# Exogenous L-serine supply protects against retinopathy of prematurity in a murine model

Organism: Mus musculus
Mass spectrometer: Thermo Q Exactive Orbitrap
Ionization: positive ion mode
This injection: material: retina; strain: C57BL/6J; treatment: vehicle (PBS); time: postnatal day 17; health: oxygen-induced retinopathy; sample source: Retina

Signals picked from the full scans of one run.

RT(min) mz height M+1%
3.41 314.2314 1.8e5 -
3.41 128.0816 1.8e5 -
3.41 140.1430 1.7e5 -
3.41 85.0764 1.5e5 -
3.41 387.0101 1.5e5 -
3.41 358.2576 1.4e5 -
3.41 188.0367 1.4e5 -
3.41 553.1179 1.4e5 -
3.41 126.0660 1.3e5 -
3.41 279.0767 1.3e5 -
3.41 154.0970 1.3e5 -
3.41 128.0526 1.2e5 -
3.41 235.0892 1.2e5 -
3.41 291.0704 1.2e5 -
3.41 152.0814 1.2e5 -
3.41 89.0713 1.2e5 -
3.41 141.0767 1.2e5 -
3.41 127.0864 1.2e5 -
3.41 177.0540 1.1e5 -
3.41 151.0974 1.1e5 -
3.41 167.1062 1.1e5 -
3.41 136.0866 1.1e5 -
3.41 147.0103 1.0e5 -
3.41 142.0972 9.6e4 -
3.41 111.0554 8.1e4 -
3.41 88.0761 8.1e4 -
3.41 158.0919 7.6e4 -
3.41 118.0862 7.3e4 -
3.41 343.0387 6.7e4 -
3.41 555.1156 6.5e4 -
3.41 90.0917 5.8e4 -
3.41 108.0557 4.2e4 -
3.41 84.0812 3.6e4 -
3.41 102.0552 3.5e4 -
3.41 270.3145 3.4e4 -
3.41 103.0755 3.0e4 -
3.44 120.0111 1.3e5 -
3.44 121.9661 1.2e5 -
3.44 145.9788 4.8e4 -
3.44 115.0542 4.8e4 -
3.44 225.9983 4.5e4 -
3.44 185.1166 3.8e4 -
3.44 132.9644 2.8e4 -
3.44 146.9476 2.5e4 -
3.46 288.2158 2.2e5 -
3.46 237.9105 2.0e5 -
3.46 731.6043 2.0e5 48
3.46 103.9554 1.9e5 -
3.46 266.1044 1.4e5 -
3.46 221.1678 1.2e5 -
3.46 130.9663 9.5e4 -
3.46 724.5256 9.4e4 -
3.46 746.6039 9.2e4 -
3.46 192.8873 8.1e4 -
3.46 105.9536 7.8e4 -
3.46 322.8463 7.7e4 -
3.46 259.0195 7.4e4 -
3.46 777.5600 6.5e4 -
3.46 794.5574 6.0e4 -
3.46 194.8855 6.0e4 -
3.46 737.5767 5.8e4 -
3.46 138.9941 5.4e4 -
3.46 744.5882 5.3e4 -
3.46 265.1634 4.3e4 -
3.46 812.5430 4.0e4 -
3.46 774.5991 3.2e4 -
3.48 190.1067 1.9e5 -
3.48 179.0430 6.7e4 -
3.48 176.0734 6.5e4 -
3.48 142.0774 5.4e4 -
3.48 123.9642 5.1e4 -
3.51 177.0460 2.3e5 -
3.51 151.0304 1.2e5 -
3.51 222.0673 9.8e4 -
3.51 265.1571 9.1e4 -
3.51 130.0860 8.5e4 -
3.51 134.0710 3.3e4 -
3.53 332.2419 1.4e5 -
3.53 268.1030 2.9e4 -
3.53 343.9555 2.5e4 -
3.55 793.5547 2.5e5 -
3.55 359.0991 1.3e5 21
3.55 662.5701 1.2e5 -
3.55 224.0940 6.5e4 -
3.55 172.0962 6.4e4 -
3.55 838.6297 6.2e4 52
3.55 273.9426 5.6e4 -
3.55 153.0275 4.0e4 -
3.55 166.9851 3.9e4 -
3.55 117.0698 3.5e4 -
3.55 141.0695 3.3e4 -
3.55 242.0841 3.1e4 -
3.55 140.1066 3.0e4 -
3.55 198.1482 2.8e4 -
3.55 97.9916 2.8e4 -
3.55 78.3653 2.8e4 -
3.55 141.1382 2.6e4 -
3.55 116.0620 2.6e4 -
3.55 166.0857 2.5e4 -
3.55 186.1846 2.4e4 -
3.55 372.3177 2.4e4 -
3.57 168.0334 1.0e5 -
3.57 135.0134 8.3e4 -
3.57 168.9904 4.6e4 -
3.57 179.1272 4.2e4 -
3.57 160.0244 4.0e4 -
3.57 171.9845 3.4e4 -
3.57 224.0642 3.1e4 -
3.57 135.0801 2.8e4 -
3.57 199.1070 2.6e4 -
3.60 231.9122 2.6e4 -
3.62 168.9925 2.6e5 -
3.62 768.5515 2.5e5 44
3.62 332.9630 2.4e5 13
3.62 776.5568 1.4e5 -
3.62 814.6304 9.3e4 53
3.62 223.0445 8.8e4 -
3.62 197.9877 8.4e4 -
3.62 752.5572 7.4e4 -
3.62 274.9349 6.1e4 -
3.62 747.6076 4.7e4 -
3.62 400.8945 4.7e4 -
3.62 116.0706 4.5e4 -
3.62 778.5718 4.3e4 44
3.62 268.0450 3.9e4 -
3.62 759.6360 3.7e4 -
3.62 838.5600 3.6e4 62
3.62 344.2268 3.5e4 -
3.62 225.9471 3.1e4 -
3.64 763.6024 2.8e5 33
3.64 183.9879 1.3e5 -
3.64 156.1379 1.3e5 -
3.64 229.9138 7.6e4 -
3.64 358.1055 6.6e4 -
3.64 331.9485 6.3e4 -
3.64 317.9363 6.0e4 -
3.64 753.5601 5.7e4 -
3.64 663.5736 5.2e4 -
3.64 718.5368 4.1e4 -
3.64 811.6657 3.8e4 -
3.64 348.1331 3.6e4 -
3.64 109.0108 3.5e4 -
3.64 137.0196 3.4e4 -
3.64 364.2680 3.2e4 -
3.64 720.5878 2.7e4 -
3.64 319.9345 2.6e4 -
3.64 124.0214 2.6e4 -
3.64 204.1224 2.6e4 -
3.66 181.9722 1.2e5 -
3.66 199.9826 9.2e4 -
3.66 283.1741 4.1e4 -
3.66 234.0145 3.8e4 -
3.68 183.0039 1.8e5 -
3.70 103.9554 1.7e5 -
3.70 168.0333 8.1e4 -
3.70 207.0038 5.8e4 -
3.70 137.0206 4.9e4 -
3.70 134.0268 3.8e4 -
3.70 333.9467 3.1e4 -
3.72 192.1223 2.3e5 -
3.72 300.2006 3.3e4 -
3.75 240.9672 3.8e4 -
3.75 151.0970 2.5e4 -
3.77 135.9919 5.8e4 -
3.77 129.1020 2.9e4 -
3.79 80.0499 1.9e5 -
3.79 238.9689 8.6e4 -
3.79 181.0254 8.3e4 -
3.79 476.8989 7.6e4 -
3.79 504.9302 6.1e4 -
3.79 176.0370 6.1e4 -
3.79 813.6817 5.8e4 -
3.79 135.9930 5.4e4 -
3.79 478.8966 3.9e4 -
3.79 419.3143 3.4e4 -
3.79 459.8720 3.3e4 -
3.79 866.5903 2.7e4 -
3.81 506.9280 3.6e4 -
3.81 144.9507 3.5e4 -
3.81 120.1019 3.1e4 -
3.81 285.2971 2.7e4 -
3.81 103.0868 2.7e4 -
3.81 131.0813 2.5e4 -
3.83 286.2002 2.7e4 -
3.85 140.0815 1.2e5 -
3.85 112.0870 9.2e4 -
3.85 113.0710 6.6e4 -
3.85 237.1047 5.7e4 -
3.85 192.1588 4.3e4 -
3.85 151.0973 4.1e4 -
3.85 89.0713 3.9e4 -
3.85 123.0664 3.5e4 -
3.85 153.0766 3.3e4 -
3.85 179.0922 3.3e4 -
3.85 141.0767 3.2e4 -
3.85 170.0919 3.1e4 -
3.85 167.0923 3.0e4 -
3.85 142.0607 2.9e4 -
3.85 165.0767 2.9e4 -
3.85 155.0922 2.7e4 -
